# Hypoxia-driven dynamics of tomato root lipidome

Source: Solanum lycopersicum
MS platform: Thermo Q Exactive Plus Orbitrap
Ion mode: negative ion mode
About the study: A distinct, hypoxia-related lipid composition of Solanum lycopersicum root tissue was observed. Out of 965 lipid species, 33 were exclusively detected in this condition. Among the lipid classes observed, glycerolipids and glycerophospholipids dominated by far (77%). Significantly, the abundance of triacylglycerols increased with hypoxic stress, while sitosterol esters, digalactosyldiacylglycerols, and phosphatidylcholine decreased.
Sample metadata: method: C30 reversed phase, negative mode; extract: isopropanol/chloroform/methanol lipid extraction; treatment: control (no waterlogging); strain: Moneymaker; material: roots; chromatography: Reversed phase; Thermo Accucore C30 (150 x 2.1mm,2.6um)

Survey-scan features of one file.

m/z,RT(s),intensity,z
293.176,804,1.3e5,1
131.034,804,1.2e5,-
807.530,806,8.8e4,1
146.922,807,8.5e4,-
113.024,807,6.3e4,-
598.505,807,5.6e4,1
112.981,808,5.5e4,-
863.437,809,6.6e4,1
134.893,810,1.5e5,-
218.877,810,6.6e4,-
136.890,810,5.8e4,-
814.434,810,1.2e5,1
146.922,810,8.9e4,-
112.980,810,6.2e4,-
714.574,811,1.1e5,-
854.592,811,9.3e4,1
714.455,811,6.8e4,-
113.023,813,8.7e4,-
781.573,813,7.5e4,-
100.932,814,4.2e5,-
117.935,817,1.4e5,-
113.987,819,2.9e5,-
112.946,819,8.6e4,-
112.980,820,9.5e4,-
747.518,822,3.9e5,1
112.980,823,8.2e4,-
149.936,824,2.9e5,-
146.922,825,1.1e5,-
773.534,825,1.1e5,-
828.576,826,4.2e5,-
158.990,826,6.5e4,-
774.538,826,5.5e4,1
829.580,828,2.2e5,1
861.550,828,3.1e5,1
975.626,828,2.0e5,1
248.960,829,1.7e5,-
138.018,830,1.1e5,-
800.545,830,2.4e5,1
113.023,830,1.3e5,-
987.626,831,8.1e4,1
134.893,832,1.8e5,-
112.980,832,1.0e5,-
112.946,833,1.0e5,-
112.980,834,1.1e5,-
146.922,834,9.2e4,-
146.922,836,1.1e5,-
804.576,836,5.6e4,1
127.039,836,5.3e4,-
849.550,837,2.4e5,1
113.023,837,1.6e5,-
708.546,839,1.0e5,-
113.023,839,1.5e5,-
116.920,840,4.2e5,-
837.573,840,1.0e5,1
149.936,841,3.0e5,-
766.539,841,2.5e5,1
112.980,841,1.4e5,-
787.532,841,2.1e5,-
112.980,841,1.6e5,-
112.989,841,1.3e5,-
786.529,843,4.1e5,-
113.023,843,1.8e5,-
117.935,843,3.5e5,-
685.481,843,2.1e5,-
113.925,843,2.0e5,-
158.990,843,1.0e5,-
788.536,843,5.6e4,1
112.946,844,1.4e5,-
258.901,844,1.7e5,-
200.858,844,5.8e4,-
131.034,845,9.5e4,-
130.928,845,9.0e4,-
686.485,845,8.0e4,1
112.945,845,1.4e5,-
158.990,845,8.8e4,-
113.925,846,2.2e5,-
128.034,846,5.7e4,-
149.936,846,2.8e5,-
127.039,847,5.4e4,-
113.023,847,1.6e5,-
112.946,848,1.2e5,-
117.935,850,2.4e5,-
130.928,850,5.9e4,-
113.023,850,1.5e5,-
112.945,852,1.2e5,-
680.509,853,5.4e4,1
112.946,854,1.1e5,-
146.922,854,9.5e4,-
116.919,855,3.4e5,-
136.890,855,7.4e4,-
134.893,855,2.0e5,-
113.023,856,1.2e5,-
134.893,857,2.0e5,-
158.990,857,7.5e4,-
954.659,857,5.6e4,-
567.382,860,1.9e5,1
702.508,861,4.0e5,1
773.534,861,1.2e5,1
778.560,861,9.5e4,1
766.539,861,6.9e4,1
